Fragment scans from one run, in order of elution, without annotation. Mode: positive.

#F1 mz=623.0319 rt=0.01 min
    623.032|100
    540.004|88
    477.986|33
    558.015|27
    393.964|18
    475.990|17
    455.983|16
    413.971|11
    415.967|11
    541.007|9
    331.945|8
    351.952|6
    289.933|6
    457.979|6
    269.925|4
    478.984|4
    353.949|4
    373.958|4

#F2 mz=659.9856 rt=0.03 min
    355.179|100
    341.200|94
    355.214|42
    339.183|40
    353.202|33
    327.222|27
    357.196|25
    356.186|20
    343.215|14
    340.190|13
    342.203|12
    356.218|12
    325.204|10
    358.200|8
    328.221|7
    354.210|5
    622.028|4

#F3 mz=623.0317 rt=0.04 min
    623.032|100
    540.004|87
    477.986|32
    558.016|28
    475.991|19
    393.964|19
    455.984|18
    413.971|13
    415.967|12
    331.945|11
    541.007|10
    351.952|8
    457.980|6
    289.932|5
    478.983|4
    353.948|4
    373.957|4
    290.917|4

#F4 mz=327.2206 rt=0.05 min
    327.220|100
    105.043|14
    325.206|13
    147.097|7
    199.132|7
    159.103|6
    145.079|6
    280.923|6
    123.094|5
    185.119|5
    161.112|5
    229.181|5
    267.103|5

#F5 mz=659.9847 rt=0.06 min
    341.201|100
    355.179|90
    327.219|32
    355.216|30
    342.204|28
    356.184|25
    353.203|24
    339.186|23
    357.198|22
    343.215|21
    340.185|12
    354.203|10
    358.198|6
    325.207|6
    328.232|6
    602.026|5
    359.208|5
    345.235|4

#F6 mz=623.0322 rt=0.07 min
    623.032|100
    540.004|85
    477.986|33
    558.015|31
    475.990|19
    455.983|18
    393.964|17
    413.972|13
    415.967|13
    541.005|10
    331.945|10
    351.951|8
    457.979|6
    289.933|6
    290.916|4
    395.961|4
    269.924|4
    287.936|4
    373.958|4
    353.946|4

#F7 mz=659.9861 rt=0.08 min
    355.181|100
    341.200|66
    339.183|33
    356.182|29
    357.195|25
    353.206|24
    327.221|23
    342.201|21
    343.217|17
    340.190|11
    328.227|10
    357.166|9
    356.216|8
    353.166|8
    354.204|8
    325.201|6
    357.234|6
    359.215|5
    602.034|5
    345.230|4

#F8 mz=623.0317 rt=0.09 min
    623.032|100
    540.004|88
    477.986|32
    558.016|28
    475.991|19
    393.964|18
    455.983|17
    415.967|11
    413.971|11
    331.946|10
    541.006|10
    351.952|8
    457.980|6
    289.933|6
    353.947|4
    290.917|4
    478.983|4
    559.018|4
    329.949|4

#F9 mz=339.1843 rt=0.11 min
    339.185|100
    337.170|12
    236.911|6
    206.909|6
    313.198|5

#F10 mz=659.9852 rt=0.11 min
    341.201|100
    355.181|98
    339.183|44
    355.216|40
    342.204|28
    357.193|25
    356.182|24
    353.199|23
    327.219|19
    343.214|19
    357.228|17
    340.186|15
    356.219|12
    328.222|12
    353.167|9
    325.208|8
    602.026|7
    344.219|6
    359.213|5
    354.204|5

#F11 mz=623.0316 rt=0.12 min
    623.032|100
    540.004|90
    477.986|34
    558.015|30
    393.965|21
    475.990|19
    455.984|16
    413.971|12
    415.967|11
    331.945|11
    541.005|10
    351.952|8
    289.932|7
    457.979|6
    269.925|5
    353.947|4
    373.956|4
    329.950|4

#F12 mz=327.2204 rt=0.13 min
    327.220|100
    325.205|18
    145.079|11
    84.932|9
    147.095|8
    173.114|8
    105.045|8
    133.079|8
    222.889|7
    123.058|7
    175.132|7
    238.966|6
    185.116|6
    143.007|6
    239.080|6
    107.057|6
    159.094|6

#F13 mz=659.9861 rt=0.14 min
    355.181|100
    341.198|63
    327.220|32
    339.185|28
    353.201|22
    357.193|21
    356.182|18
    342.205|16
    340.185|12
    356.218|9
    343.215|8
    325.204|6
    328.223|6
    353.169|5
    358.201|5
    354.163|4
    602.027|4

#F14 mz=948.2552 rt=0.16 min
    327.220|100
    644.010|32
    328.223|21
    325.204|11
    645.015|7

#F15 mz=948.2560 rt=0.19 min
    327.220|100
    644.010|35
    328.224|22
    325.205|11

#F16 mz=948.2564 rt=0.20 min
    327.221|100
    644.011|28
    328.223|22
    325.203|19
    326.205|6
    645.015|5
    303.017|4
    260.993|4

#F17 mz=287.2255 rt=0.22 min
    220.966|100
    219.969|84
    218.968|78
    192.969|59
    202.954|49
    182.945|47
    184.943|45
    200.957|39
    190.970|33
    164.971|31
    183.945|29
    162.975|26
    191.972|26
    240.941|26
    201.956|24
    140.948|23
    221.965|23
    174.956|21
    163.974|21
    222.928|21
    119.061|20
    156.947|19

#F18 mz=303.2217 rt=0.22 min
    218.968|100
    182.943|45
    200.956|42
    190.972|39
    220.968|32
    219.970|30
    162.974|24
    154.947|20
    172.960|16
    192.969|15
    202.955|15
    183.945|14
    201.958|13
    184.943|13
    138.951|11
    108.937|10
    191.973|10
    126.949|10
    164.972|10
    144.961|7
    134.976|7
    163.975|7

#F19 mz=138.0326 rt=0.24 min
    138.033|100
    94.038|49
    92.022|35
    93.029|15
    110.034|14
    78.004|12
    96.017|8
    79.012|7
    95.042|5
    65.007|4
    136.017|3
    125.023|2

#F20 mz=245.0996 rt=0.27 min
    186.082|100
    245.099|47
    137.048|34
    230.075|30
    184.066|23
    150.057|16
    209.077|9
    155.061|9
    151.065|8
    185.072|7
    163.066|6
    183.059|6
    168.070|6
    187.086|6
    198.063|5
    138.055|5
    110.034|5
    199.091|5
    118.099|5
    153.046|5
    136.041|5
    199.054|4

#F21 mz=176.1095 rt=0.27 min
    174.093|100
    114.067|30
    98.069|27
    83.044|23
    176.109|19
    128.085|17
    85.000|15
    82.036|12
    142.064|12
    127.037|7
    87.038|6
    117.030|5
    99.071|5
    96.052|4

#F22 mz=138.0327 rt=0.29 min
    138.033|100
    94.037|61
    92.022|37
    93.029|19
    110.034|15
    78.004|8
    96.017|8
    79.012|8
    95.041|6
    65.007|5
    136.017|3

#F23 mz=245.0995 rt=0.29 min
    186.082|100
    245.099|59
    137.049|36
    230.075|34
    184.066|33
    150.058|25
    138.055|13
    163.067|11
    209.076|11
    199.055|10
    155.059|10
    151.064|10
    183.058|9
    185.073|6
    153.044|6
    123.031|6
    168.070|6
    199.091|6
    187.085|5
    169.052|5
    136.041|5
    149.049|5

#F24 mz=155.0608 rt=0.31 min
    109.050|100
    110.058|60
    155.061|43
    95.033|23
    137.048|11
    111.064|9

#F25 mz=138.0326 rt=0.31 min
    138.033|100
    94.038|53
    92.022|33
    110.034|12
    78.005|12
    93.029|8
    96.017|8
    95.042|4
    65.008|3
    136.015|3
    79.011|3

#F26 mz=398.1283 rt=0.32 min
    164.051|100
    162.035|45
    165.054|15
    146.037|12
    325.109|11
    381.101|8
    176.052|7
    177.060|6
    190.032|6
    148.031|6
    135.022|5
    175.021|4
    353.105|4
    147.025|4

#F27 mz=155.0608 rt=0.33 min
    109.051|100
    110.058|66
    155.061|47
    95.034|18
    111.064|12
    137.048|11
    68.019|4

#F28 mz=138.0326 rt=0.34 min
    138.033|100
    94.038|55
    92.022|39
    110.034|20
    78.004|12
    93.030|12
    96.016|8
    65.008|5
    125.025|4
    136.015|3
    79.010|3
    111.040|3

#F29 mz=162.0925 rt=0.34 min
    162.092|100
    102.067|24
    144.059|18
    143.051|10
    84.998|9
    127.030|6
    116.085|5
    105.042|5

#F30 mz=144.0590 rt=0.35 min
    144.059|100
    115.030|42
    117.034|32
    128.028|30
    103.029|22
    116.029|11
    129.035|10
    121.996|10
    142.044|10
    84.933|8
    127.028|7
    77.010|6
    123.989|6
    91.028|6
    80.965|5
    103.978|5
    105.020|4
    137.003|4
    62.952|3

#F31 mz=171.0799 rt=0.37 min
    144.059|100
    143.052|16
    90.875|14
    115.030|11
    121.995|10
    130.042|9
    98.977|7
    145.063|6
    117.043|6
    128.025|6
    131.982|6
    156.068|5
    127.011|5
    158.069|5
    105.910|5
    80.963|5
    84.932|5
    91.025|4
    116.037|4
    110.071|4
    131.906|4
    131.060|4

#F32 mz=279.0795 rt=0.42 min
    124.063|100
    108.019|56
    204.027|55
    155.991|52
    186.015|35
    92.022|27
    213.097|22
    279.079|16
    122.047|8
    125.065|5
    95.033|4
    205.030|4

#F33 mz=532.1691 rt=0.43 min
    164.051|100
    162.035|32
    381.099|20
    176.053|18
    325.108|15
    165.053|14
    353.107|14
    177.061|13
    190.032|11
    341.105|8
    146.037|7
    382.106|7
    163.037|6
    326.109|5
    532.164|4

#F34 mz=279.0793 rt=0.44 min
    124.063|100
    108.019|61
    204.027|47
    155.991|43
    92.022|34
    186.015|33
    213.098|20
    279.078|10
    122.047|10
    125.066|5

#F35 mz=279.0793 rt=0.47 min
    124.063|100
    108.019|66
    204.027|42
    155.991|40
    92.022|37
    186.015|33
    213.097|23
    279.080|9
    122.048|7
    95.033|5
    125.065|5
    110.035|5
    93.030|4

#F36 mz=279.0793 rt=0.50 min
    124.063|100
    204.025|48
    155.991|46
    108.019|42
    186.016|31
    92.022|25
    213.097|21
    122.049|10
    95.032|8
    279.081|7
    93.028|6
    123.054|6
    84.932|5
    212.930|5
    107.033|5
    194.917|5

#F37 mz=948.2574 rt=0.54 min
    327.221|100
    644.011|32
    328.222|22
    325.202|9
    645.013|6

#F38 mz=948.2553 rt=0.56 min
    327.220|100
    644.012|29
    328.225|16
    325.203|7
    645.013|5
    326.209|4

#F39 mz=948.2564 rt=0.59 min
    327.221|100
    644.009|29
    328.223|23
    325.205|13
    645.018|5

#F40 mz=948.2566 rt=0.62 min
    327.220|100
    644.013|36
    328.223|19
    325.203|9
    645.014|5
    326.206|4

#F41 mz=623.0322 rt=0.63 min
    623.031|100
    540.004|79
    477.986|28
    558.016|25
    475.990|18
    393.964|18
    455.983|16
    415.966|11
    413.971|11
    541.007|10
    331.945|9
    351.951|6
    289.933|6
    457.979|5
    333.941|4
    353.946|4

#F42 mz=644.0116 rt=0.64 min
    327.221|100
    339.186|44
    341.199|41
    325.202|25
    644.009|23
    328.222|19
    340.188|16
    337.167|9
    602.023|8
    342.201|8

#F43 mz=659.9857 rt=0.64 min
    341.199|100
    355.181|81
    327.220|55
    339.186|37
    355.217|28
    353.202|25
    342.205|25
    343.214|22
    356.182|22
    328.222|18
    340.188|17
    602.021|13
    359.214|12
    357.193|12
    622.025|11
    353.165|10
    325.209|7
    368.389|5
    358.200|5
    361.229|5
    558.478|5
    158.946|5

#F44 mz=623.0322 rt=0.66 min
    623.031|100
    540.004|89
    477.986|37
    558.015|28
    475.990|18
    393.964|18
    455.983|16
    413.972|13
    415.967|12
    331.944|10
    541.007|9
    351.953|6
    289.933|6
    457.980|6
    353.948|4
    269.925|4

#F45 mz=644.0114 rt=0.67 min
    327.220|100
    339.184|44
    341.198|40
    644.010|23
    328.224|20
    325.203|18
    340.190|15
    602.020|7
    342.206|7
    337.170|6
    343.219|6
    326.211|5

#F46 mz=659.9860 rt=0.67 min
    355.181|100
    341.200|74
    339.184|50
    327.217|40
    356.184|32
    357.192|23
    342.206|22
    343.218|17
    353.196|16
    356.219|15
    340.186|14
    353.166|11
    325.210|9
    359.207|9
    360.216|7
    357.234|7
    343.175|6
    328.227|6
    345.219|5
    344.222|5
    358.198|5
    359.247|5

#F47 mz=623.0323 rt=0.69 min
    623.032|100
    540.004|87
    477.986|29
    558.016|29
    393.965|19
    475.990|17
    455.983|17
    413.972|12
    415.966|12
    331.946|11
    541.006|9
    351.952|7
    289.932|6
    457.980|4
    373.956|4
    353.948|4
    269.926|4
    478.987|4
    287.937|4
    329.949|3

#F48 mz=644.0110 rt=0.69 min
    327.220|100
    339.184|53
    341.200|43
    644.012|36
    325.203|23
    328.223|21
    602.020|11
    340.188|10
    342.204|7
    343.211|5
    337.169|5
    328.190|4
    343.176|4

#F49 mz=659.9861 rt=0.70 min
    341.200|100
    355.180|78
    327.222|51
    355.212|44
    339.184|44
    353.201|42
    357.195|30
    356.185|27
    342.202|26
    343.212|20
    325.203|19
    328.220|16
    359.211|15
    340.189|15
    356.219|11
    354.200|9
    343.175|8
    602.006|7
    326.212|6
    345.230|5
    539.991|5
    338.173|5

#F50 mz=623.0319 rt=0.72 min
    623.032|100
    540.004|80
    477.986|32
    558.016|27
    475.991|19
    393.964|19
    455.984|16
    413.971|12
    415.966|11
    331.944|10
    541.006|9
    351.953|7
    457.979|5
    289.932|5
    353.948|4
    478.983|4

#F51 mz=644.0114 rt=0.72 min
    327.222|100
    339.184|57
    341.201|55
    328.225|26
    644.012|18
    325.207|15
    340.187|14
    602.022|10
    342.203|9
    343.214|7

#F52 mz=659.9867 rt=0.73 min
    355.180|100
    341.199|63
    339.184|41
    355.214|28
    327.219|27
    357.195|22
    353.203|19
    342.202|18
    356.181|14
    343.212|12
    353.161|11
    340.192|10
    358.193|10
    359.212|8
    328.225|8
    354.205|7
    356.227|5
    602.018|4
    345.229|4
    325.217|4

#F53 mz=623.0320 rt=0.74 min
    623.032|100
    540.004|92
    477.986|36
    558.016|30
    393.964|21
    475.990|19
    455.983|19
    413.973|13
    415.966|13
    331.944|11
    541.007|10
    351.953|7
    457.978|6
    289.931|6
    291.928|5
    478.985|5
    353.947|4
    269.925|4
    395.959|4

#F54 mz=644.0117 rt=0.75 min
    327.220|100
    339.183|46
    341.199|44
    328.225|25
    340.191|20
    644.011|20
    325.204|14
    342.202|13
    602.023|6
    622.034|5

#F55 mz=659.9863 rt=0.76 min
    355.179|100
    341.199|91
    355.218|44
    339.187|44
    357.193|43
    356.183|32
    342.204|31
    353.200|26
    340.186|25
    327.219|23
    343.215|18
    359.210|17
    356.221|10
    328.223|10
    358.208|10
    325.204|9
    345.228|9
    343.176|8
    360.219|8
    602.022|7
    353.160|6
    622.032|6

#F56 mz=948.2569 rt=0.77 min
    327.220|100
    644.010|32
    328.223|21
    325.205|18
    645.010|5

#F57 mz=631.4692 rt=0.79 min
    327.220|100
    328.224|23
    325.202|18

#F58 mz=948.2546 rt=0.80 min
    327.220|100
    644.011|30
    328.223|26
    325.206|12

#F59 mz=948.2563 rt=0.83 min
    327.220|100
    644.011|31
    328.224|27
    325.203|13
    645.013|5

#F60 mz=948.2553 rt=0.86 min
    327.220|100
    644.011|28
    328.223|19
    325.203|12
    645.012|5

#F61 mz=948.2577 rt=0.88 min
    327.220|100
    644.013|34
    328.223|21
    325.205|16
    645.016|6

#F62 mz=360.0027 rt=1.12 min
    173.115|100
    357.195|99
    171.098|88
    253.183|66
    173.074|66
    195.101|64
    143.063|63
    157.082|62
    197.117|61
    358.228|59
    187.133|59
    105.043|55
    147.094|54
    95.057|53
    121.078|53
    183.097|52
    358.198|51
    299.187|49
    281.177|49
    217.104|48
    185.115|47
    123.057|47

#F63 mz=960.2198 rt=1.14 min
    341.201|100
    339.184|96
    644.013|82
    340.190|22
    342.202|21
    343.217|19
    337.168|15
    645.010|12
    357.194|8
    327.220|7
    359.215|6
    338.176|4
    325.202|4

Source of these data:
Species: Sarcophyton glaucum
Instrument: maXis
Preparation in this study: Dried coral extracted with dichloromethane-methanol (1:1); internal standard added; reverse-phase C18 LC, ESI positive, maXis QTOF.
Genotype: clade D
Method: C18 reverse phase, ESI positive, maXis
Extract: dichloromethane-methanol (1:1)
Material: soft coral tissue, dried
Latitude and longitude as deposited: 7.18 N, 134.36 E
Data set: Sarcophyton coral samples from Palau
Keywords: coral
